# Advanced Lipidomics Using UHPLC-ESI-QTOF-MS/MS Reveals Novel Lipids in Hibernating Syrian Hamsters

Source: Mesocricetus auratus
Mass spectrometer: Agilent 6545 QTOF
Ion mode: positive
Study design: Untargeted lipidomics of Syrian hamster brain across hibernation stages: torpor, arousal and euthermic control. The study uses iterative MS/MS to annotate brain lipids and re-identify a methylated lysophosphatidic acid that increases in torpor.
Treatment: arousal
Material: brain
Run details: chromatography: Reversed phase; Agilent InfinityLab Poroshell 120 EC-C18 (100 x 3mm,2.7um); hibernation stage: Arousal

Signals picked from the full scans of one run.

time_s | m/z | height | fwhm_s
477 | 547.399 | 1.4e3 | 24
477 | 913.572 | 6.2e2 | 9
477 | 319.283 | 5.1e2 | 7
477 | 172.096 | 4.6e2 | 10
478 | 523.600 | 2.4e3 | 19
478 | 655.606 | 5.2e2 | 24
478 | 582.556 | 5.1e2 | 8
478 | 509.503 | 4.5e2 | 16
479 | 445.369 | 2.5e3 | 8
479 | 654.602 | 7.5e2 | 29
479 | 338.255 | 6.0e2 | 63
480 | 605.453 | 1.8e3 | 26
480 | 912.568 | 1.0e3 | 10
480 | 888.545 | 7.2e2 | 13
480 | 129.109 | 6.5e2 | 28
480 | 1026.262 | 4.9e2 | 6
480 | 1025.262 | 4.8e2 | 7
480 | 763.602 | 4.6e2 | 7
481 | 858.600 | 1.7e3 | 9
481 | 760.486 | 9.5e2 | 11
481 | 774.574 | 7.2e2 | 7
481 | 577.519 | 7.1e2 | 10
481 | 711.494 | 6.3e2 | 6
481 | 822.540 | 6.2e2 | 10
481 | 869.464 | 5.6e2 | 7
481 | 122.054 | 5.5e2 | 18
481 | 865.529 | 5.5e2 | 11
481 | 566.428 | 5.3e2 | 26
481 | 964.487 | 5.2e2 | 7
481 | 1054.437 | 5.2e2 | 6
481 | 842.445 | 4.7e2 | 7
482 | 862.554 | 1.7e3 | 12
482 | 738.504 | 1.7e3 | 8
482 | 826.475 | 1.2e3 | 9
482 | 972.434 | 1.2e3 | 10
482 | 778.476 | 6.8e2 | 7
482 | 399.356 | 6.3e2 | 8
482 | 1480.035 | 6.3e2 | 5
482 | 926.508 | 4.6e2 | 7
483 | 309.227 | 9.5e2 | 49
483 | 734.614 | 8.4e2 | 9
483 | 892.482 | 6.1e2 | 10
483 | 968.498 | 5.8e2 | 10
483 | 824.478 | 5.8e2 | 8
483 | 878.638 | 5.1e2 | 5
483 | 936.643 | 4.8e2 | 4
483 | 180.126 | 4.6e2 | 10
484 | 820.586 | 2.4e3 | 10
484 | 706.537 | 1.8e3 | 10
485 | 372.321 | 7.4e2 | 136
485 | 739.571 | 6.1e2 | 10
485 | 381.340 | 5.5e2 | 67
486 | 717.590 | 3.2e3 | 8
486 | 133.086 | 6.3e2 | 64
486 | 413.265 | 6.2e2 | 20
486 | 827.478 | 5.1e2 | 9
486 | 210.113 | 4.8e2 | 18
487 | 252.123 | 6.1e2 | 89
487 | 798.644 | 4.6e2 | 7
488 | 756.634 | 1.4e3 | 9
488 | 780.633 | 5.7e2 | 6
488 | 738.626 | 4.7e2 | 4
490 | 823.511 | 2.0e3 | 17
490 | 778.609 | 1.3e3 | 12
490 | 558.425 | 8.0e2 | 35
490 | 806.650 | 7.1e2 | 9
490 | 694.618 | 7.1e2 | 27
491 | 686.555 | 7.3e2 | 42
491 | 824.661 | 7.0e2 | 9
491 | 846.641 | 6.9e2 | 7
491 | 948.581 | 4.8e2 | 4
491 | 440.358 | 4.7e2 | 4
491 | 324.229 | 4.7e2 | 33
492 | 782.650 | 1.0e3 | 8
492 | 409.372 | 5.8e2 | 98
492 | 262.981 | 4.6e2 | 28
492 | 616.463 | 4.5e2 | 62
493 | 852.489 | 1.5e3 | 11
493 | 918.499 | 6.8e2 | 12
493 | 190.125 | 6.2e2 | 55
493 | 357.147 | 6.1e2 | 74
494 | 450.341 | 8.9e2 | 120
494 | 845.493 | 7.8e2 | 17
494 | 850.493 | 6.7e2 | 11
494 | 773.580 | 6.1e2 | 6
494 | 318.278 | 6.0e2 | 24
495 | 824.591 | 2.9e3 | 9
495 | 842.638 | 2.1e3 | 8
495 | 998.449 | 1.4e3 | 12
495 | 763.530 | 5.8e2 | 24
495 | 421.361 | 5.3e2 | 34
495 | 804.491 | 5.0e2 | 9
496 | 790.573 | 2.6e3 | 8
496 | 883.570 | 1.1e3 | 15
496 | 838.712 | 5.4e2 | 12
496 | 232.930 | 4.6e2 | 52
496 | 817.558 | 4.6e2 | 10
497 | 892.505 | 1.8e3 | 11
497 | 778.538 | 1.0e3 | 10
497 | 185.013 | 5.1e2 | 22
497 | 760.628 | 4.7e2 | 8
498 | 228.195 | 5.9e2 | 88
498 | 210.196 | 5.4e2 | 139
498 | 228.984 | 5.1e2 | 35
498 | 725.518 | 5.0e2 | 7
498 | 629.502 | 4.9e2 | 16
498 | 1080.450 | 4.7e2 | 8
499 | 731.604 | 6.5e2 | 12
499 | 756.553 | 5.8e2 | 10
500 | 129.110 | 6.1e2 | 15
500 | 319.284 | 5.1e2 | 26
501 | 608.572 | 8.7e2 | 11
501 | 521.336 | 4.9e2 | 23
502 | 820.585 | 3.1e3 | 10
502 | 170.998 | 6.4e2 | 75
502 | 144.927 | 6.4e2 | 48
503 | 202.962 | 5.7e2 | 64
503 | 498.400 | 5.3e2 | 60
503 | 861.544 | 4.6e2 | 8
504 | 202.180 | 5.3e2 | 75
504 | 341.397 | 5.0e2 | 14
504 | 138.055 | 4.9e2 | 10
504 | 610.183 | 4.6e2 | 5
505 | 579.535 | 1.4e3 | 9
505 | 774.644 | 1.1e3 | 9
505 | 242.977 | 6.2e2 | 67
505 | 301.222 | 4.8e2 | 17
506 | 796.585 | 3.2e3 | 10
506 | 413.266 | 6.2e2 | 58
506 | 629.551 | 4.7e2 | 8
507 | 792.552 | 1.2e3 | 16
507 | 692.559 | 6.5e2 | 11
507 | 716.551 | 6.2e2 | 46
507 | 273.185 | 6.2e2 | 86
507 | 598.628 | 6.0e2 | 22
507 | 337.146 | 5.1e2 | 85
507 | 269.035 | 4.8e2 | 40
507 | 298.346 | 4.8e2 | 59
508 | 811.528 | 5.9e2 | 15
508 | 566.429 | 5.3e2 | 22
508 | 378.332 | 4.9e2 | 11
509 | 786.499 | 9.9e2 | 12
509 | 791.544 | 6.6e2 | 13
509 | 800.660 | 5.9e2 | 10
509 | 109.101 | 4.7e2 | 6
510 | 764.520 | 1.9e3 | 11
510 | 816.590 | 1.5e3 | 12
510 | 645.496 | 5.3e2 | 63
510 | 345.232 | 5.1e2 | 102
511 | 804.622 | 1.3e3 | 13
511 | 580.577 | 5.6e2 | 26
511 | 477.310 | 5.6e2 | 95
511 | 248.900 | 5.0e2 | 12
512 | 110.084 | 7.0e2 | 30
512 | 830.646 | 6.4e2 | 12
512 | 355.368 | 5.7e2 | 77
512 | 846.604 | 5.6e2 | 8
513 | 980.439 | 1.8e3 | 10
513 | 400.344 | 6.8e2 | 69
513 | 336.311 | 5.6e2 | 34
513 | 787.500 | 5.1e2 | 14
514 | 874.494 | 2.6e3 | 10
514 | 842.637 | 2.2e3 | 7
514 | 409.320 | 1.7e3 | 8
514 | 834.481 | 1.4e3 | 10
514 | 805.624 | 7.5e2 | 14
514 | 752.660 | 7.5e2 | 27
514 | 890.479 | 6.9e2 | 7
514 | 1062.442 | 6.6e2 | 9
514 | 832.489 | 6.3e2 | 9
514 | 1497.048 | 5.9e2 | 5
514 | 526.293 | 5.6e2 | 20
514 | 361.223 | 5.3e2 | 80
514 | 132.138 | 4.5e2 | 15
515 | 792.588 | 1.9e3 | 10
515 | 866.637 | 1.6e3 | 7
515 | 900.488 | 7.9e2 | 10
515 | 135.044 | 7.8e2 | 89
515 | 877.468 | 7.8e2 | 9
515 | 800.519 | 7.2e2 | 8
515 | 149.100 | 5.6e2 | 75
515 | 396.307 | 5.0e2 | 10
516 | 830.567 | 1.1e3 | 13
516 | 787.595 | 9.9e2 | 10
516 | 888.567 | 5.8e2 | 17
516 | 252.159 | 5.6e2 | 71
516 | 972.492 | 5.2e2 | 7
516 | 850.450 | 4.9e2 | 8
516 | 165.137 | 4.7e2 | 22
517 | 778.538 | 2.5e3 | 10
517 | 890.655 | 8.6e2 | 11
517 | 178.129 | 6.5e2 | 8
517 | 752.539 | 6.1e2 | 9
517 | 912.638 | 6.1e2 | 8
517 | 374.327 | 4.7e2 | 16
519 | 445.374 | 1.0e3 | 10
520 | 605.550 | 2.6e3 | 10
520 | 909.543 | 5.0e2 | 7
521 | 171.153 | 4.7e2 | 9
522 | 887.561 | 8.6e2 | 12
522 | 251.185 | 6.2e2 | 84
522 | 241.039 | 6.1e2 | 91
522 | 166.086 | 5.5e2 | 52
523 | 718.574 | 3.5e3 | 15
523 | 754.538 | 7.5e2 | 11
523 | 755.540 | 6.1e2 | 12
523 | 812.659 | 4.9e2 | 8
524 | 427.388 | 7.3e2 | 45
524 | 319.283 | 5.0e2 | 34
524 | 466.370 | 4.7e2 | 25
525 | 674.511 | 7.8e2 | 16
525 | 926.503 | 7.3e2 | 11
525 | 206.913 | 5.3e2 | 72
526 | 389.258 | 5.7e2 | 93
526 | 861.543 | 5.4e2 | 24
526 | 396.308 | 4.8e2 | 7
526 | 410.323 | 4.7e2 | 11
527 | 1006.454 | 1.4e3 | 12
527 | 903.485 | 6.8e2 | 12
527 | 129.108 | 6.4e2 | 38
527 | 462.290 | 5.2e2 | 152
528 | 900.510 | 1.9e3 | 12
528 | 860.495 | 1.1e3 | 12
528 | 758.650 | 5.6e2 | 11
528 | 338.253 | 4.8e2 | 11
528 | 868.653 | 4.8e2 | 7
528 | 916.497 | 4.7e2 | 7
528 | 119.050 | 4.7e2 | 27
529 | 782.558 | 1.1e3 | 9
529 | 525.498 | 7.8e2 | 43
529 | 904.499 | 6.0e2 | 19
529 | 192.138 | 6.0e2 | 67
529 | 1088.457 | 5.1e2 | 12
529 | 742.601 | 4.6e2 | 13
529 | 876.466 | 4.6e2 | 9
530 | 848.583 | 1.5e3 | 10
530 | 582.546 | 7.7e2 | 8
530 | 564.534 | 6.4e2 | 11
530 | 842.569 | 5.6e2 | 20
530 | 864.573 | 4.6e2 | 9
531 | 814.555 | 9.0e2 | 57
531 | 810.506 | 6.6e2 | 6
531 | 789.537 | 6.0e2 | 10
532 | 882.522 | 5.5e2 | 71
532 | 812.500 | 4.8e2 | 9
532 | 151.122 | 4.7e2 | 19
532 | 386.381 | 4.6e2 | 24
533 | 772.524 | 2.0e3 | 10
533 | 638.608 | 8.5e2 | 22
533 | 652.411 | 4.9e2 | 74
533 | 385.179 | 4.8e2 | 69
534 | 670.625 | 1.5e3 | 23
534 | 794.507 | 9.1e2 | 10
535 | 792.589 | 2.1e3 | 12
535 | 585.446 | 1.1e3 | 27
536 | 810.702 | 7.2e2 | 27
536 | 228.984 | 4.6e2 | 29
537 | 563.467 | 1.0e3 | 12
537 | 789.548 | 5.7e2 | 19
537 | 372.319 | 5.1e2 | 12
537 | 822.600 | 5.1e2 | 11
538 | 489.394 | 6.4e2 | 29
538 | 324.228 | 4.8e2 | 9
539 | 576.476 | 7.4e2 | 10
539 | 320.293 | 5.9e2 | 18
539 | 371.228 | 4.9e2 | 22
539 | 853.470 | 4.6e2 | 7
540 | 956.438 | 1.2e3 | 10
540 | 730.538 | 1.1e3 | 12
540 | 810.483 | 9.2e2 | 8
540 | 808.484 | 5.7e2 | 6
540 | 1037.268 | 5.0e2 | 8
540 | 762.479 | 4.6e2 | 6
541 | 754.538 | 2.9e3 | 13
541 | 850.494 | 1.8e3 | 9
541 | 742.574 | 9.0e2 | 12
541 | 876.491 | 6.4e2 | 9
541 | 523.519 | 6.3e2 | 21
541 | 1038.269 | 5.9e2 | 9
541 | 300.289 | 4.9e2 | 15
542 | 768.588 | 3.4e3 | 17
542 | 744.491 | 8.1e2 | 13
542 | 190.125 | 6.7e2 | 30
542 | 122.055 | 5.5e2 | 53
543 | 845.290 | 1.8e3 | 9
543 | 157.140 | 5.9e2 | 36
543 | 211.144 | 4.5e2 | 16
544 | 804.263 | 2.5e3 | 7
544 | 202.217 | 5.8e2 | 22
544 | 367.270 | 5.5e2 | 29
545 | 782.579 | 3.0e3 | 11
545 | 639.614 | 1.6e3 | 24
545 | 774.586 | 6.7e2 | 8
545 | 428.376 | 5.6e2 | 54
545 | 457.409 | 5.2e2 | 15
545 | 465.332 | 4.9e2 | 32
546 | 768.554 | 2.2e3 | 11
546 | 775.565 | 1.6e3 | 7
546 | 917.593 | 8.0e2 | 10
546 | 790.537 | 6.8e2 | 13
546 | 933.587 | 6.8e2 | 9
546 | 830.637 | 5.6e2 | 7
547 | 836.595 | 2.9e3 | 8
547 | 795.576 | 1.7e3 | 11
547 | 861.585 | 1.4e3 | 9
547 | 814.540 | 1.2e3 | 5
547 | 941.534 | 1.1e3 | 9
547 | 605.549 | 9.9e2 | 14
547 | 811.546 | 8.6e2 | 16
547 | 754.090 | 7.9e2 | 9
547 | 857.572 | 7.6e2 | 10
547 | 581.562 | 5.3e2 | 19
547 | 386.380 | 4.8e2 | 8
548 | 769.561 | 3.7e3 | 9
548 | 826.643 | 7.7e2 | 10
548 | 813.545 | 5.5e2 | 18
548 | 465.388 | 5.0e2 | 9
549 | 755.070 | 3.1e3 | 8
549 | 842.638 | 2.4e3 | 9
549 | 860.538 | 1.1e3 | 40
549 | 806.567 | 8.5e2 | 13
549 | 849.045 | 8.2e2 | 8
550 | 1465.167 | 2.4e3 | 7
550 | 920.557 | 1.5e3 | 14
550 | 1026.507 | 5.6e2 | 13
550 | 790.579 | 5.1e2 | 12
550 | 985.506 | 4.9e2 | 5
551 | 944.499 | 2.0e3 | 14
551 | 796.534 | 1.7e3 | 14
551 | 936.551 | 1.1e3 | 13
551 | 1487.140 | 8.7e2 | 5
551 | 851.648 | 8.1e2 | 10
551 | 997.875 | 7.2e2 | 10
551 | 338.255 | 5.9e2 | 23
551 | 1018.551 | 5.3e2 | 12
552 | 814.512 | 2.6e3 | 10
552 | 1490.111 | 2.3e3 | 6
552 | 863.551 | 1.4e3 | 13
552 | 903.514 | 1.3e3 | 13
552 | 746.063 | 9.0e2 | 6
552 | 601.327 | 6.1e2 | 12
552 | 964.494 | 5.8e2 | 5
552 | 891.530 | 5.3e2 | 7
552 | 479.405 | 5.1e2 | 121
552 | 336.311 | 4.8e2 | 17
552 | 370.387 | 4.6e2 | 8
552 | 857.504 | 4.6e2 | 8
553 | 832.582 | 3.2e3 | 14
553 | 850.528 | 1.2e3 | 10
553 | 808.652 | 1.2e3 | 10
553 | 1528.068 | 1.1e3 | 7
553 | 131.162 | 8.6e2 | 81
553 | 892.517 | 8.2e2 | 16
553 | 921.559 | 8.1e2 | 27
553 | 854.532 | 7.3e2 | 7
553 | 733.549 | 6.3e2 | 10
553 | 949.264 | 5.9e2 | 5
553 | 1123.335 | 5.5e2 | 6
553 | 778.048 | 5.5e2 | 7
553 | 909.237 | 5.0e2 | 7
553 | 848.558 | 4.6e2 | 9
554 | 1506.086 | 1.2e3 | 9
554 | 770.608 | 1.0e3 | 35
554 | 741.597 | 8.0e2 | 22
554 | 1500.076 | 7.9e2 | 9
554 | 937.554 | 6.6e2 | 11
554 | 896.515 | 6.4e2 | 9
554 | 878.528 | 5.5e2 | 8
554 | 834.503 | 5.1e2 | 10
554 | 974.511 | 5.0e2 | 11
554 | 268.998 | 4.8e2 | 14
555 | 395.305 | 2.6e3 | 23
555 | 876.509 | 2.3e3 | 13
555 | 982.456 | 1.1e3 | 12
555 | 836.496 | 9.8e2 | 11
555 | 421.361 | 8.4e2 | 68
555 | 852.656 | 7.9e2 | 11
555 | 828.667 | 6.7e2 | 10
555 | 802.644 | 5.8e2 | 14
555 | 946.504 | 5.7e2 | 10
555 | 1052.495 | 5.0e2 | 14
555 | 477.311 | 4.6e2 | 17
556 | 902.509 | 2.4e3 | 14
556 | 423.337 | 2.0e3 | 24
556 | 869.508 | 6.8e2 | 7
556 | 170.998 | 5.0e2 | 10
556 | 694.632 | 5.0e2 | 11
557 | 788.496 | 6.7e2 | 11
557 | 868.743 | 6.4e2 | 26
557 | 252.123 | 5.7e2 | 62
557 | 149.100 | 4.9e2 | 10
557 | 742.602 | 4.8e2 | 8
557 | 355.368 | 4.7e2 | 12
558 | 443.305 | 1.7e3 | 23
558 | 437.352 | 9.8e2 | 26
558 | 396.308 | 7.9e2 | 25
558 | 415.274 | 7.7e2 | 25
558 | 164.925 | 5.6e2 | 8
559 | 409.321 | 2.4e3 | 23
559 | 763.546 | 9.5e2 | 9
